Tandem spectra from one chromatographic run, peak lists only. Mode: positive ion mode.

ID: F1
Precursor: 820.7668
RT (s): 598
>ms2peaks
520.4423(49.7), 521.4507(76.7), 522.4596(90.8), 523.4627(100.0)
546.4601(50.5), 547.4614(72.2), 548.4743(38.3), 549.4772(43.8)
574.4886(46.3), 575.4935(68.7), 577.5069(34.2), 602.5209(35.7)
603.5244(68.2), 803.7018(40.9)

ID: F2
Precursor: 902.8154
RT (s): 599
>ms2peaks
88.1132(1.0), 102.1287(31.3), 575.4984(1.7), 577.5214(4.2)
601.5216(1.7), 603.5333(1.2), 622.4853(1.1), 815.6942(1.3)
885.6955(3.7), 885.7307(2.1), 902.8077(100.0)

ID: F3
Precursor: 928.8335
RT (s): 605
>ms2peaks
88.1137(8.7), 102.1287(11.5), 575.5057(4.1), 599.4993(3.5)
601.5191(4.1), 623.4980(2.5), 647.4909(1.6), 648.6332(2.1)
835.5068(1.4), 849.5334(1.4), 863.5846(2.0), 911.7202(5.5)
911.8561(1.4), 928.8254(100.0)

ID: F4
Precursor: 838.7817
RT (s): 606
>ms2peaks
88.1131(21.4), 523.4630(2.1), 535.4728(2.2), 551.5029(11.4)
565.4669(0.8), 573.5115(1.0), 579.5350(6.6), 587.4992(1.6)
587.5420(1.4), 761.5084(2.9), 773.5126(1.2), 773.5423(1.9)
791.5632(1.0), 838.7789(100.0)

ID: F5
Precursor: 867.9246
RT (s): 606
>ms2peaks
88.1127(82.6), 89.1176(55.2), 563.7773(16.6), 563.8035(33.3)
564.8032(100.0), 578.4976(16.9), 579.5201(53.5), 580.4937(28.2)
580.5252(33.8), 607.5552(17.3), 610.8835(23.1), 611.8732(31.8)
850.7388(34.1), 850.7656(20.5)

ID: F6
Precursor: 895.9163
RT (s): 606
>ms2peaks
549.4833(51.9), 550.4889(100.0), 574.4915(18.4), 575.5056(12.9)
576.5058(13.5), 596.4713(11.7), 597.4844(36.2), 599.5019(88.4)
601.5161(37.5), 622.4880(25.3), 624.5040(18.4), 650.5214(11.9)
878.7273(40.8), 879.7419(30.4)

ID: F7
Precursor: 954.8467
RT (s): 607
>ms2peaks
60.0842(0.8), 88.1143(2.2), 102.1287(23.2), 184.0783(0.7)
599.4825(0.9), 599.4984(1.1), 601.5064(1.7), 601.5314(0.9)
625.5051(2.0), 647.5084(1.7), 649.5312(1.4), 937.7330(5.1)
937.7850(0.7), 954.8416(100.0)

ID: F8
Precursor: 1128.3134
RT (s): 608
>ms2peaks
221.0851(7.7), 281.0522(9.1), 295.1041(4.8), 299.0624(2.7)
341.0186(5.4), 355.0705(23.8), 369.1218(3.5), 415.0376(3.4)
429.0883(27.2), 503.1070(12.5), 577.1246(4.3), 651.1416(2.6)
1111.2839(11.1), 1128.3086(100.0)

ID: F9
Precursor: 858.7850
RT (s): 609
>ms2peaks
559.4705(23.4), 561.4861(100.0), 563.5018(27.3), 573.4854(16.0)
575.5014(9.2), 577.5173(3.7), 585.4850(17.0), 587.5007(13.0)
599.5015(65.3), 601.5172(24.2), 823.7122(4.7), 841.7261(36.4)
856.0001(3.0)

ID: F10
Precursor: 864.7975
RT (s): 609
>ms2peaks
88.1130(21.2), 549.4916(2.0), 551.5016(8.0), 561.4846(2.4)
563.4906(1.5), 577.5155(16.1), 579.5369(1.3), 591.4966(1.1)
599.4984(1.3), 605.5461(3.0), 847.7269(2.5), 864.7930(100.0)

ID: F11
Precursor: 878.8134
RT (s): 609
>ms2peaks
74.0979(1.2), 88.1128(1.6), 102.1288(35.6), 184.0723(1.4)
577.5087(2.6), 577.5303(1.3), 598.5880(1.9), 605.5334(1.9)
622.4700(1.7), 860.8170(1.1), 861.7489(2.7), 864.7345(1.1)
875.9976(1.7), 878.8110(100.0)

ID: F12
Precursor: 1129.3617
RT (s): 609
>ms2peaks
221.0840(31.9), 281.0508(38.4), 282.0524(13.2), 295.1026(17.3)
341.0178(20.1), 355.0704(97.7), 356.0707(51.9), 369.1224(11.1)
429.0881(100.0), 430.0898(65.6), 503.1057(33.1), 504.1076(29.4)
577.1244(11.2), 1112.2863(50.7)

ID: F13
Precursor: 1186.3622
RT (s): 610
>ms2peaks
495.4378(9.0), 521.4506(6.9), 521.4822(7.4), 523.4739(7.4)
550.4927(11.0), 577.5103(8.9), 578.5110(8.6), 794.7165(45.5)
794.7477(17.9), 795.7209(61.3), 795.7548(16.1), 796.7172(11.1)
846.7518(18.8), 1186.3763(100.0)

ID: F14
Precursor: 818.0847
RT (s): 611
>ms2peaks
184.0723(33.9), 252.2631(4.0), 252.2730(15.9), 518.5254(100.0)
519.4405(11.4), 520.5412(66.0), 575.4785(12.0), 782.6956(21.0)
782.7448(52.4), 800.7871(84.9)

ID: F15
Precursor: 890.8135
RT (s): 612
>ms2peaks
88.1138(23.8), 575.5012(3.3), 577.5168(17.0), 579.5321(9.5)
603.5328(5.0), 605.5526(1.4), 617.5107(0.9), 873.7467(6.0)
890.8107(100.0)

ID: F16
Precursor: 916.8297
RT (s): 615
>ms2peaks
88.1137(28.8), 601.5156(1.5), 603.5328(7.0), 605.5472(20.0)
899.7628(4.4), 916.8248(100.0)

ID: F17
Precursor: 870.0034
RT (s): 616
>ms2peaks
88.1147(3.8), 184.0718(17.1), 264.2798(13.2), 265.2615(4.4)
523.4639(15.4), 571.4814(6.5), 575.4923(12.9), 575.5153(3.2)
597.4749(3.3), 599.4938(23.1), 601.5129(6.6), 782.5728(100.0)
855.7118(43.4)

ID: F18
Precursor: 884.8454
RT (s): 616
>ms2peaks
264.2682(10.1), 563.5014(75.6), 575.5010(10.9), 585.4887(12.1)
586.5900(17.4), 587.5004(12.4), 589.5148(12.1), 597.4823(9.2)
599.5021(11.5), 611.5015(17.1), 625.5163(13.9), 866.8287(100.0)
867.7427(28.7), 877.7184(8.7)

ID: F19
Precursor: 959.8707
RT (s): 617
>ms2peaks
88.1156(2.0), 102.1282(19.1), 103.1316(5.4), 116.1442(1.7)
854.8412(1.7), 877.7286(44.6), 959.8691(100.0)

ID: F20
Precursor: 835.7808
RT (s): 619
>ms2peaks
535.4704(23.5), 536.4739(39.3), 537.4860(49.5), 538.4906(85.1)
548.4760(13.6), 550.4895(25.8), 561.4863(49.5), 562.4907(100.0)
563.5032(16.1), 564.5061(32.6), 575.5031(36.6), 576.5060(85.2)
578.5210(32.0), 590.5214(18.8)

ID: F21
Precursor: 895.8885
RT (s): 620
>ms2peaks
88.1136(100.0), 89.1170(36.0), 116.1436(35.1), 551.5012(18.4)
575.4982(16.2), 578.5184(23.9), 579.5254(31.5), 595.8472(13.3)
596.5720(30.2), 808.5826(40.9), 848.6895(21.2), 860.7072(24.0)
878.7166(26.4), 878.7760(17.8)

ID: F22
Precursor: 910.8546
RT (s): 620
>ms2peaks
287.2382(7.7), 563.5009(14.7), 577.5182(12.2), 589.5185(100.0)
591.5320(16.0), 611.5018(21.6), 612.6070(12.2), 613.5180(18.4)
623.5009(21.3), 625.5212(12.5), 630.6176(14.3), 637.5186(10.9)
892.8457(77.2), 893.7549(39.8)

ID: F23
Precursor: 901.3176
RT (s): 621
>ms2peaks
577.5126(19.6), 578.5215(33.9), 579.5258(36.7), 596.8572(37.7)
597.8625(20.3), 600.5063(29.5), 601.5103(57.9), 602.5197(38.9)
603.5276(41.9), 604.5332(27.6), 627.5227(23.3), 883.7628(34.5)
884.7693(19.5), 901.3181(100.0)

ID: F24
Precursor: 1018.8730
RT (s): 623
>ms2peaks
88.1134(14.7), 171.1470(1.7), 550.4843(1.7), 575.5024(1.5)
828.7070(1.8), 854.7254(6.9), 958.6996(2.9), 958.7333(5.4)
958.7688(2.5), 1000.7231(2.5), 1001.6901(12.2), 1001.7770(1.4)
1015.5853(1.9), 1018.8772(100.0)

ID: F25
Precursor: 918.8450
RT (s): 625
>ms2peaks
88.1137(14.0), 612.8835(7.9), 613.8915(100.0), 614.8962(29.8)
918.8458(28.5)

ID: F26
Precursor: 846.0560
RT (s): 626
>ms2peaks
135.1188(4.9), 147.1129(3.4), 184.0739(35.2), 252.2684(4.5)
369.3524(32.7), 369.3768(8.2), 546.5610(13.3), 548.5773(10.0)
572.5828(5.1), 601.5357(7.0), 603.5364(3.5), 758.5609(100.0)
759.5445(21.5)

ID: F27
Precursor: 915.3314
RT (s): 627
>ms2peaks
609.8641(7.2), 610.8716(61.7), 611.8784(67.3), 612.8848(43.9)
613.8902(18.0), 614.8963(2.1), 915.3290(100.0)

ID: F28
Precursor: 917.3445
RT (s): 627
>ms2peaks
610.8917(3.5), 611.8778(19.8), 612.8826(100.0), 613.8897(76.7)
614.8943(12.5), 914.3942(3.3), 917.3417(88.3)

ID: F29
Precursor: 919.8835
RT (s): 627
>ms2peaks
88.1134(5.1), 612.8826(4.7), 613.8899(48.8), 614.8937(100.0)
615.8972(32.9)

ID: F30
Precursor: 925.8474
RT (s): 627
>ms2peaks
287.2366(10.3), 577.5168(18.9), 578.5195(27.4), 603.5323(56.1)
604.5356(100.0), 623.5004(9.9), 624.5050(23.8), 625.5158(19.5)
626.5192(41.6), 627.5311(10.5), 628.5366(21.7), 651.5288(8.3)
652.5332(17.4), 908.7735(52.5)

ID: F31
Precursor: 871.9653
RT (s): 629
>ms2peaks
250.2526(11.2), 572.5778(100.0), 574.5912(79.9), 575.4837(14.8)
575.5219(24.5), 577.5092(12.7), 598.4614(13.0), 598.4769(13.0)
599.4922(26.0), 600.5106(17.3), 601.5062(21.7), 784.5887(99.0)
784.6146(14.8), 854.7849(36.2)

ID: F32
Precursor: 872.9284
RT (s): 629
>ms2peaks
339.2998(3.9), 551.4982(21.2), 573.4840(33.9), 574.6043(5.1)
575.5034(100.0), 577.5137(28.8), 599.5013(75.1), 601.5163(14.7)
601.5421(3.5), 603.5201(4.6), 785.6005(4.0), 837.7543(4.8)
855.7365(30.5), 855.8533(3.4)

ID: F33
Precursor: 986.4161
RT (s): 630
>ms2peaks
88.1135(13.8), 102.1286(9.9), 103.1334(1.6), 880.7443(0.7)
955.7677(0.5), 983.2570(0.5), 986.4151(100.0)

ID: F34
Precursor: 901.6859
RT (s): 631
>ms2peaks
576.5047(6.9), 577.5179(15.2), 578.5209(24.9), 599.5015(25.8)
600.5060(46.0), 601.5170(75.9), 602.5200(100.0), 603.5332(63.5)
604.5357(87.6), 606.5513(14.1), 627.5342(14.2), 628.5366(30.5)
866.7654(10.9), 884.7748(65.4)

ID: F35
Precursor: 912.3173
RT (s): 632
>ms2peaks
591.5309(28.4), 607.8533(17.0), 608.8586(18.5), 609.8683(15.7)
610.8699(9.5), 611.8759(8.2), 612.8869(6.3), 613.5173(6.3)
614.6216(3.8), 625.5160(7.6), 894.8595(24.1), 895.7676(5.1)
905.7495(11.1), 912.3120(100.0)

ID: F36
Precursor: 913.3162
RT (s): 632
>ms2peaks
264.2692(6.8), 591.5342(16.1), 592.5360(8.6), 608.8572(18.6)
609.8695(18.9), 610.8703(18.1), 611.8783(11.1), 612.8858(6.3)
614.6236(8.1), 625.5198(4.8), 632.6321(4.2), 894.8623(41.8)
895.8630(9.1), 913.3172(100.0)

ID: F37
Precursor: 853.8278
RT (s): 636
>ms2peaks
551.5004(12.8), 552.5049(34.1), 553.5088(57.0), 554.5119(43.6)
577.5161(10.5), 578.5209(49.3), 579.5253(100.0), 580.5276(88.5)

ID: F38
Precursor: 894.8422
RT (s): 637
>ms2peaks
88.1123(21.2), 551.4993(3.7), 552.4961(3.7), 577.5196(2.7)
578.5145(1.9), 829.6674(4.3), 834.7601(4.1), 834.7794(2.5)
847.6802(4.1), 859.6900(5.9), 859.7400(2.3), 877.7253(6.9)
891.8813(1.6), 894.8417(100.0)

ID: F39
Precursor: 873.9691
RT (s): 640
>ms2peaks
573.4906(14.5), 574.4901(35.0), 574.5894(49.1), 575.5018(83.0)
576.5029(100.0), 577.5216(52.3), 599.5014(23.3), 600.5082(68.5)
601.5184(51.0), 602.5269(26.2), 603.5323(16.3), 786.5948(49.0)
856.7484(46.0), 856.8320(25.0)

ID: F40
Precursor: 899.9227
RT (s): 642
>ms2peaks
161.1275(19.0), 369.3492(92.6), 575.5037(34.9), 578.5120(44.9)
599.4799(20.3), 600.5054(75.3), 600.5890(27.5), 600.6029(99.7)
601.5250(58.1), 602.4866(20.4), 602.5243(62.2), 602.6182(24.5)
882.7591(100.0), 882.8484(39.5)

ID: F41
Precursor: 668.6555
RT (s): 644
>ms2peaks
369.3515(41.4), 370.3550(100.0), 371.3586(73.2)

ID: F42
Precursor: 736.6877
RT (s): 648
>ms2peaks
88.0773(8.4), 88.1129(79.4), 116.1462(2.4), 701.5797(21.5)
701.7365(9.8), 719.5811(6.4), 719.5965(13.8), 719.6779(3.0)
736.6884(100.0)

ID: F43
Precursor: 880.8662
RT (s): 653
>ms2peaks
551.5022(12.0), 577.5193(22.9), 578.5221(71.2), 579.5269(94.6)
580.5372(66.9), 581.5406(71.0), 605.5492(20.4), 606.5542(70.6)
607.5582(100.0), 863.7972(3.2), 877.9962(3.8)

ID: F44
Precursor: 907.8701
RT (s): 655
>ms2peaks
59.0630(15.5), 577.5157(27.6), 578.5205(50.4), 603.5336(9.6)
604.5346(29.1), 605.5410(65.3), 606.5475(78.3), 607.5585(86.1)
608.5624(100.0), 609.5693(8.9), 610.5729(7.5), 633.5774(22.8)
634.5821(52.0), 890.8204(5.6)

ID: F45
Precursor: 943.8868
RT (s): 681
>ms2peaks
369.3481(3.6), 599.5021(4.6), 600.5201(4.4), 602.5193(4.8)
643.6012(3.8), 644.5989(10.0), 645.6131(9.9), 645.6370(7.2)
646.6170(29.9), 648.6255(5.5), 671.6370(4.9), 672.6331(5.0)
926.8494(15.3), 943.8806(100.0)

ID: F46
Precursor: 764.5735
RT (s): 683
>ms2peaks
88.1121(1.2), 102.1275(12.0), 184.0660(2.9), 579.5345(25.2)
616.1819(4.3), 764.5759(100.0)

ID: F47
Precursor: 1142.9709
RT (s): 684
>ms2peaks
429.3703(100.0), 445.3638(15.2), 1125.9674(4.3), 1142.9792(8.1)

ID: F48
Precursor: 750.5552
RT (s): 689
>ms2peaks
88.1128(11.3), 369.3582(1.0), 370.3587(1.5), 748.1688(1.9)
750.5567(100.0)

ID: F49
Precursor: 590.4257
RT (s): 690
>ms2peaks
89.0597(3.2), 200.2381(15.5), 447.2734(13.1), 590.4298(100.0)

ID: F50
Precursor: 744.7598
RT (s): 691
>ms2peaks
153.1676(4.1), 184.0718(14.1), 279.2285(6.7), 447.4868(43.8)
447.5153(5.4), 464.5204(5.0), 557.5892(5.5), 603.5353(15.8)
615.6038(8.1), 624.3082(4.7), 709.4950(11.2), 726.7478(5.0)
727.7322(74.3), 744.7643(100.0)

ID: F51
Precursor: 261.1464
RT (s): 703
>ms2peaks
98.9768(100.0), 98.9931(26.3), 99.9801(75.0), 140.0056(26.1)
158.9928(22.3), 159.0332(27.8), 159.0403(27.8), 159.9975(39.1)
160.0440(22.3), 200.9432(18.8), 201.0312(18.8), 201.0614(37.6)
219.0705(19.6), 220.0587(26.2)

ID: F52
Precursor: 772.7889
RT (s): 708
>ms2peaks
97.1027(4.3), 111.1174(1.8), 125.1352(2.6), 184.0746(7.8)
195.2114(2.2), 279.2302(4.3), 475.5237(39.3), 492.5540(4.1)
517.5018(2.4), 531.5072(2.3), 571.6154(5.0), 755.7646(60.3)
772.7897(100.0)

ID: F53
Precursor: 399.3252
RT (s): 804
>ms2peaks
88.1124(2.9), 173.0958(6.0), 180.9779(4.6), 234.9015(3.1)
256.9639(24.5), 274.9751(6.7), 299.1627(3.6), 338.9673(67.3)
339.1082(2.8), 339.1537(4.4), 356.9781(12.8), 381.3153(22.4)
382.3716(2.8), 399.3243(100.0)

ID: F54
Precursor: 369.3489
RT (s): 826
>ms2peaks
147.1151(5.0), 161.1329(9.7), 164.9528(14.8), 178.9591(3.4)
182.9632(7.3), 192.9605(6.2), 221.0073(4.8), 266.9795(59.6)
309.0260(5.3), 311.1230(4.8), 327.0759(6.5), 334.2805(5.4)
352.1083(5.0), 369.3510(100.0)

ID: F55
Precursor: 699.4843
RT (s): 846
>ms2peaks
309.1309(3.6), 370.1221(2.0), 429.2379(1.3), 440.3591(1.1)
522.1426(1.2), 579.5358(24.0), 595.1729(1.3), 601.5151(26.4)
639.1376(1.6), 639.1695(4.4), 641.4396(1.3), 655.1995(3.0)
657.1679(6.6), 699.4885(100.0)

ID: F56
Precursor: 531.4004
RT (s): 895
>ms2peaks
105.0009(7.0), 123.0101(2.8), 149.0173(2.7), 273.1848(5.1)
281.0265(3.1), 297.0268(3.0), 345.2115(13.2), 351.1282(4.9)
369.1362(3.3), 471.0542(4.3), 471.1849(5.1), 487.0408(6.0)
496.4555(2.8), 531.4052(100.0)

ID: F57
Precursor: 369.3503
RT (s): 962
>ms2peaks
135.1174(3.6), 147.1160(4.5), 161.1320(4.0), 164.9545(24.1)
178.9586(3.5), 182.9639(12.1), 192.9617(7.7), 221.0089(3.7)
249.0410(3.6), 266.9785(100.0), 308.9624(3.8), 311.1297(4.5)
327.0772(7.6), 369.3490(40.3)

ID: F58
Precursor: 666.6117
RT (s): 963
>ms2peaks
135.1179(3.9), 161.1341(5.4), 219.2135(4.2), 247.2415(5.0)
369.3523(100.0), 429.3239(3.6), 455.3822(3.0), 604.1922(6.0)
606.1276(5.2), 606.2234(4.3), 631.5306(8.8), 631.5564(7.1)
648.6154(6.3), 649.5389(13.4)

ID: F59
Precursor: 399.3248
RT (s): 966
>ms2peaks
88.1139(2.3), 173.0948(5.7), 199.0728(2.6), 256.9643(21.8)
274.9758(6.7), 279.0491(2.4), 299.1622(6.7), 338.9669(57.7)
339.1573(4.8), 356.9759(9.6), 363.3074(2.9), 381.3152(21.8)
382.3647(2.2), 399.3232(100.0)

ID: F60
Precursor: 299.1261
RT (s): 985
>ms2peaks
57.0724(3.8), 59.0621(6.2), 96.9510(13.7), 130.9385(75.6)
153.0128(4.8), 180.9776(6.3), 187.0013(100.0), 238.9418(4.7)
243.0639(33.8), 281.0552(3.7), 282.2811(5.1)

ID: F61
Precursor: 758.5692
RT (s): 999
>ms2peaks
184.0733(19.1), 281.0522(1.8), 429.0932(0.7), 503.1036(1.0)
758.5663(100.0)

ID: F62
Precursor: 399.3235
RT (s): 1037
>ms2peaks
173.0954(4.1), 175.1134(2.4), 180.9803(2.6), 199.0742(2.6)
234.9013(2.5), 256.9634(25.8), 274.9735(6.3), 299.1629(6.0)
338.9675(64.3), 339.1575(5.4), 356.9760(12.0), 381.3141(17.2)
382.3718(2.8), 399.3244(100.0)

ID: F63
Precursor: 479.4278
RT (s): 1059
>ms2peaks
88.1131(100.0), 89.1161(21.5)

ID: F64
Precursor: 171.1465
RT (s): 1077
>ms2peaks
55.0585(16.6), 72.0464(36.0), 83.0643(3.3), 83.0879(8.2)
89.0736(13.3), 95.0535(2.8), 107.0875(3.5), 109.0646(3.8)
112.0997(4.1), 125.0657(3.8), 153.0558(4.2), 153.0877(4.5)
153.1039(4.2), 171.1490(100.0)

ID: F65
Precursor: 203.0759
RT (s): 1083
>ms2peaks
82.9980(80.1), 101.0083(100.0), 101.9560(6.1), 102.0109(5.1)
111.0009(6.4), 119.0189(20.8), 142.9566(3.6), 143.0191(31.9)
143.0555(66.7), 143.0756(14.4), 161.0263(9.6), 161.0680(37.6)
168.0998(7.8), 203.0763(8.6)

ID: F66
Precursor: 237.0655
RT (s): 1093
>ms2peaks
88.1134(3.6), 98.9762(100.0), 116.9677(9.1), 116.9864(6.0)
157.0532(3.4), 158.9959(54.2), 159.0322(29.0), 177.0051(13.0)
177.0419(5.6), 177.0787(3.6), 195.0359(11.6), 219.0151(6.3)
219.0527(11.7), 219.0905(4.5)

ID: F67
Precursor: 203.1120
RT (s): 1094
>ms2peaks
82.9988(60.9), 101.0084(100.0), 102.9632(8.5), 115.0482(6.0)
119.0185(30.5), 125.0149(6.2), 128.0607(4.2), 143.0196(34.4)
143.0354(8.9), 143.0551(62.3), 151.0707(5.7), 161.0374(16.9)
161.0686(20.8), 203.1081(13.2)

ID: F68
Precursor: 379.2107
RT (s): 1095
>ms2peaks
149.0281(11.7), 172.9427(20.4), 214.9531(100.0), 232.9690(21.0)
256.9674(25.7), 257.0020(9.9), 258.9467(11.5), 258.9627(16.4)
274.9773(6.1), 275.0102(14.0), 276.9621(12.0), 318.9774(5.7)
319.0046(11.8), 337.0149(4.5)

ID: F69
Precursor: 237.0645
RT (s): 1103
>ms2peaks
98.9761(100.0), 116.9688(6.4), 116.9867(6.7), 158.9964(53.3)
159.0334(28.1), 177.0064(12.0), 177.0437(8.2), 195.0363(8.1)
219.0172(5.7), 219.0553(12.2), 219.0911(3.2)

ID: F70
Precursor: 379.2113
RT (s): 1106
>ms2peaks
149.0231(10.2), 154.9308(6.5), 172.9440(14.2), 196.9442(6.0)
214.9533(100.0), 232.9635(23.5), 256.9640(24.0), 257.0016(11.1)
258.9559(21.2), 274.9787(7.6), 275.0128(11.7), 276.9731(6.3)
319.0057(7.0), 337.0157(3.8)

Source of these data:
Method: reversed phase LC-QTOF
Run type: pooled QC
Study: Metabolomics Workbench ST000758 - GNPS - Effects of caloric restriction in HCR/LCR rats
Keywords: Metabolomics Workbench, ST000758, MS analysis
Accession: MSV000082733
